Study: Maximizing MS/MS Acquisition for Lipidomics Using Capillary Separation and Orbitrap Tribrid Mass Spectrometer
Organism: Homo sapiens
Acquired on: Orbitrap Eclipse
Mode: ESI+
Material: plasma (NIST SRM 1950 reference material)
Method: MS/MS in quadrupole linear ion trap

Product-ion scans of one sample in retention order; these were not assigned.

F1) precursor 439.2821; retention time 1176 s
m/z | 340.265 | 283.274 | 300.339 | 174.002 | 123.139 | 380.249 | 85.111 | 423.463 | 183.982 | 405.314 | 95.113 | 133.032 | 56.893 | 111.090 | 61.903 | 316.112 | 83.000 | 88.960
relative abundance | 100 | 42 | 30 | 13 | 11 | 9 | 8 | 7 | 7 | 7 | 7 | 6 | 6 | 5 | 5 | 5 | 5 | 4

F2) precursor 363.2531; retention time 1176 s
m/z | 307.145 | 148.984 | 251.059 | 250.000 | 306.162 | 57.003 | 123.136 | 249.097 | 109.146 | 94.967 | 81.057 | 96.964 | 202.069 | 68.981 | 135.004 | 102.083 | 121.039 | 88.998
relative abundance | 100 | 70 | 67 | 35 | 26 | 15 | 11 | 10 | 8 | 7 | 6 | 5 | 5 | 5 | 5 | 5 | 4 | 4

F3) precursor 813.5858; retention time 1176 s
m/z | 414.289 | 184.023 | 413.276 | 415.285 | 425.315 | 414.756 | 713.243 | 185.085 | 424.425 | 712.225 | 301.135 | 73.972 | 302.907 | 723.799 | 711.397 | 314.142 | 551.193 | 180.984
relative abundance | 100 | 97 | 64 | 57 | 14 | 11 | 10 | 10 | 8 | 7 | 7 | 7 | 6 | 6 | 6 | 5 | 5 | 5

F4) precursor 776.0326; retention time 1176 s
m/z | 95.041 | 512.813 | 156.018 | 490.304 | 470.770 | 489.925 | 428.804 | 443.848 | 83.040 | 141.988 | 544.880 | 608.098 | 580.914 | 593.936 | 174.070 | 718.098 | 485.853 | 471.194
relative abundance | 100 | 45 | 34 | 30 | 28 | 25 | 24 | 23 | 22 | 22 | 21 | 21 | 19 | 19 | 18 | 17 | 16 | 15

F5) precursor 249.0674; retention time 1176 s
m/z | 172.974 | 95.038 | 161.087 | 193.089 | 56.912 | 109.139 | 154.954 | 117.981 | 231.165 | 137.085 | 80.975 | 175.095 | 66.959 | 105.054 | 133.125 | 69.057 | 119.079 | 58.988
relative abundance | 100 | 33 | 19 | 16 | 14 | 12 | 11 | 10 | 9 | 7 | 6 | 6 | 5 | 5 | 5 | 5 | 5 | 4

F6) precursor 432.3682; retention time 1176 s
m/z | 119.099 | 135.124 | 376.143 | 355.198 | 159.021 | 281.091 | 166.040 | 129.066 | 415.202 | 68.956 | 107.126 | 133.142 | 320.058 | 56.961 | 111.064 | 120.054 | 146.994 | 84.975
relative abundance | 100 | 34 | 6 | 6 | 5 | 5 | 5 | 5 | 4 | 4 | 4 | 3 | 3 | 3 | 2 | 2 | 2 | 2

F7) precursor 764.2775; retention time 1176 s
m/z | 184.178 | 364.158 | 213.099 | 423.253 | 97.099 | 301.011 | 228.233 | 553.350 | 531.188 | 148.943 | 239.192 | 223.129 | 705.134 | 136.837 | 400.693 | 363.428 | 552.835 | 225.952
relative abundance | 100 | 57 | 51 | 47 | 37 | 34 | 31 | 29 | 28 | 28 | 26 | 26 | 26 | 21 | 21 | 21 | 20 | 19

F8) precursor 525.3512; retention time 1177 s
m/z | 184.085 | 185.045 | 507.399 | 105.144 | 125.044 | 423.313 | 86.103 | 342.326 | 465.298 | 469.241
relative abundance | 100 | 30 | 22 | 18 | 16 | 12 | 6 | 4 | 3 | 2

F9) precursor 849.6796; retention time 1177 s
m/z | 449.388 | 184.065 | 849.684 | 423.292 | 423.822 | 185.023 | 623.732 | 523.128 | 562.684 | 220.955 | 458.980 | 831.570 | 228.036 | 422.482 | 743.006 | 770.521 | 725.902 | 153.016
relative abundance | 100 | 31 | 24 | 12 | 11 | 7 | 7 | 6 | 5 | 4 | 4 | 4 | 3 | 3 | 3 | 3 | 3 | 3

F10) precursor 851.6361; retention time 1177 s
m/z | 368.346 | 202.182 | 651.486 | 284.171 | 123.091 | 311.340 | 394.312 | 184.073 | 451.279 | 402.396 | 733.528 | 324.301 | 651.936 | 751.691 | 402.061 | 228.142 | 450.267 | 166.047
relative abundance | 100 | 28 | 13 | 11 | 10 | 9 | 5 | 5 | 3 | 3 | 3 | 3 | 3 | 3 | 3 | 3 | 3 | 3

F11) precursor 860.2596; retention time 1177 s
m/z | 282.279 | 95.093 | 109.149 | 123.162 | 81.027 | 239.268 | 97.052 | 137.109 | 111.153 | 184.029 | 165.101 | 264.244
relative abundance | 100 | 11 | 11 | 9 | 7 | 7 | 6 | 5 | 4 | 4 | 3 | 2

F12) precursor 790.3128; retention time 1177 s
m/z | 490.035 | 534.075 | 772.306 | 294.323 | 268.293 | 97.114 | 69.064 | 111.122 | 312.330 | 311.346 | 184.060 | 85.104 | 73.995 | 70.994 | 728.359 | 688.239 | 674.201 | 660.189
relative abundance | 100 | 59 | 47 | 46 | 37 | 21 | 15 | 12 | 11 | 8 | 8 | 7 | 7 | 6 | 5 | 5 | 5 | 5

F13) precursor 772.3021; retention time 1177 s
m/z | 490.071 | 534.086 | 294.289 | 97.118 | 69.031 | 184.085 | 111.120 | 74.025 | 85.096 | 728.358 | 71.028 | 140.109 | 154.014 | 126.079 | 688.242 | 168.076 | 312.345 | 182.194
relative abundance | 100 | 41 | 21 | 19 | 15 | 12 | 9 | 7 | 7 | 6 | 5 | 4 | 3 | 3 | 3 | 3 | 2 | 2

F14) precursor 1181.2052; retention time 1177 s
m/z | 182.149 | 243.109 | 126.082 | 112.030 | 703.212 | 140.099 | 165.077 | 225.099 | 97.993 | 84.008 | 181.780 | 100.085
relative abundance | 100 | 14 | 12 | 10 | 8 | 7 | 4 | 3 | 3 | 2 | 2 | 2

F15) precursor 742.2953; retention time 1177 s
m/z | 287.352 | 286.259 | 286.916 | 184.074
relative abundance | 100 | 74 | 6 | 4

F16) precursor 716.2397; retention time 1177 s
m/z | 490.986 | 490.020 | 69.042 | 535.005 | 213.153 | 533.889 | 673.267 | 74.032 | 239.146 | 184.039 | 511.876 | 469.888 | 212.272 | 534.229 | 238.225 | 579.914 | 606.969 | 84.026
relative abundance | 100 | 95 | 32 | 30 | 26 | 22 | 16 | 16 | 16 | 15 | 14 | 14 | 13 | 13 | 12 | 12 | 10 | 9

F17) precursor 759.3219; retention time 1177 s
m/z | 184.075 | 287.285 | 282.289 | 286.296 | 743.288 | 95.073 | 298.850 | 239.245 | 299.911 | 80.968 | 141.013 | 358.997 | 264.253 | 221.224 | 149.058 | 300.899 | 355.062 | 123.093
relative abundance | 100 | 71 | 64 | 51 | 19 | 16 | 15 | 13 | 10 | 9 | 8 | 7 | 7 | 6 | 5 | 5 | 5 | 5

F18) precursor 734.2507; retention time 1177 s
m/z | 238.130 | 184.063 | 98.056 | 210.228 | 168.143 | 154.098 | 490.041 | 256.206 | 112.086 | 83.075 | 255.282 | 182.116 | 126.013 | 95.086 | 97.083 | 211.953 | 96.030 | 81.069
relative abundance | 100 | 17 | 10 | 7 | 7 | 6 | 5 | 5 | 5 | 5 | 4 | 4 | 4 | 4 | 4 | 4 | 3 | 3

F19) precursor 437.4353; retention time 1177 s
m/z | 69.041 | 109.104 | 123.062 | 83.035 | 111.138 | 95.081 | 151.140 | 137.180 | 381.245 | 57.034 | 81.037 | 165.076 | 71.042 | 125.086 | 85.067 | 149.105 | 419.296 | 127.155
relative abundance | 100 | 86 | 70 | 64 | 60 | 50 | 47 | 42 | 35 | 32 | 31 | 29 | 28 | 25 | 23 | 17 | 16 | 15

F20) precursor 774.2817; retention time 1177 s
m/z | 183.988 | 311.253 | 310.269 | 185.108 | 509.962 | 467.821 | 541.874 | 714.923 | 482.733 | 604.989 | 85.041 | 240.072 | 95.090 | 513.735 | 86.041 | 490.982 | 757.553 | 577.876
relative abundance | 100 | 55 | 17 | 15 | 15 | 11 | 10 | 8 | 7 | 7 | 7 | 7 | 6 | 6 | 6 | 6 | 6 | 6

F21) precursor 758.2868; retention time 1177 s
m/z | 184.062 | 476.023 | 519.967 | 359.070 | 299.211 | 298.890 | 415.059 | 490.017 | 429.066 | 355.040 | 97.099 | 239.040 | 221.205 | 86.065 | 149.031 | 166.983 | 503.175 | 83.078
relative abundance | 100 | 35 | 20 | 15 | 15 | 11 | 11 | 7 | 7 | 6 | 5 | 5 | 5 | 5 | 5 | 4 | 4 | 4

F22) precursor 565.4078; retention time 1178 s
m/z | 104.110 | 409.285 | 509.330 | 184.079 | 353.288 | 505.355 | 491.252 | 197.088 | 86.094 | 184.885 | 111.062 | 423.307 | 124.947 | 547.495 | 303.193 | 69.038 | 548.557 | 446.691
relative abundance | 100 | 31 | 30 | 13 | 10 | 6 | 6 | 5 | 5 | 5 | 5 | 4 | 3 | 3 | 3 | 3 | 3 | 3

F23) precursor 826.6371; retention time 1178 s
m/z | 184.012 | 424.246 | 425.186 | 423.231 | 426.295 | 268.177 | 97.097 | 643.813 | 184.925 | 318.987 | 486.146 | 290.962 | 496.015 | 808.372 | 185.854 | 436.342 | 626.519 | 367.354
relative abundance | 100 | 31 | 29 | 21 | 18 | 12 | 10 | 8 | 7 | 7 | 7 | 7 | 7 | 6 | 6 | 6 | 5 | 5

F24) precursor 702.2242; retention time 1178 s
m/z | 490.023 | 534.074 | 69.088 | 198.215 | 83.049 | 97.094 | 224.269 | 111.112 | 73.971 | 658.275 | 355.145 | 242.198 | 154.191 | 126.042 | 85.048 | 140.103 | 71.061
relative abundance | 100 | 34 | 22 | 21 | 16 | 13 | 10 | 7 | 7 | 5 | 4 | 3 | 3 | 2 | 2 | 2 | 2

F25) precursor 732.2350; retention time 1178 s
m/z | 254.230 | 236.180 | 210.223 | 95.039 | 81.033 | 97.130 | 69.013 | 123.095 | 83.059 | 66.981 | 98.087 | 137.147 | 111.149 | 112.053 | 154.120 | 151.070 | 140.063 | 180.192
relative abundance | 100 | 55 | 51 | 46 | 31 | 24 | 16 | 15 | 14 | 12 | 12 | 12 | 11 | 9 | 8 | 7 | 7 | 5

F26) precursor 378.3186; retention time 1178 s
m/z | 286.202 | 322.094 | 266.035 | 265.040 | 336.202 | 56.993 | 321.082 | 102.105 | 105.008 | 61.971 | 163.195 | 135.167 | 335.046 | 85.025 | 201.969 | 100.090 | 179.179 | 133.170
relative abundance | 100 | 85 | 74 | 41 | 29 | 20 | 17 | 11 | 7 | 5 | 5 | 4 | 4 | 4 | 4 | 4 | 3 | 3

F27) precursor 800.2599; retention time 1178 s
m/z | 656.130 | 184.090 | 584.037 | 627.138 | 570.128 | 368.272 | 657.012 | 81.066 | 782.586 | 149.081 | 322.325 | 150.961 | 294.191 | 612.143 | 322.015 | 94.061 | 640.035 | 465.245
relative abundance | 100 | 35 | 10 | 6 | 5 | 4 | 3 | 3 | 3 | 3 | 3 | 2 | 2 | 2 | 2 | 2 | 2 | 2

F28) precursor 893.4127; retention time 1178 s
m/z | 88.087 | 808.717 | 317.145 | 309.376 | 493.335 | 281.270 | 846.408 | 404.093 | 489.002 | 536.853 | 830.431 | 247.306 | 737.267 | 547.802 | 752.407 | 727.323 | 713.113 | 115.905
relative abundance | 100 | 13 | 10 | 8 | 7 | 7 | 6 | 6 | 6 | 6 | 6 | 6 | 5 | 5 | 5 | 5 | 5 | 4

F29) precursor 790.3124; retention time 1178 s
m/z | 490.031 | 773.355 | 491.021 | 295.314 | 535.049 | 534.041 | 97.079 | 268.265 | 294.282 | 312.303 | 269.167 | 313.323 | 111.122 | 98.039 | 184.034 | 84.066 | 70.916 | 310.128
relative abundance | 100 | 77 | 64 | 52 | 47 | 46 | 38 | 30 | 24 | 21 | 20 | 17 | 17 | 14 | 12 | 11 | 10 | 9

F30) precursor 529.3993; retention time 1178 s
m/z | 184.057 | 529.392 | 511.461 | 86.086 | 346.282 | 417.124 | 473.235 | 258.056
relative abundance | 100 | 66 | 19 | 4 | 3 | 3 | 2 | 2
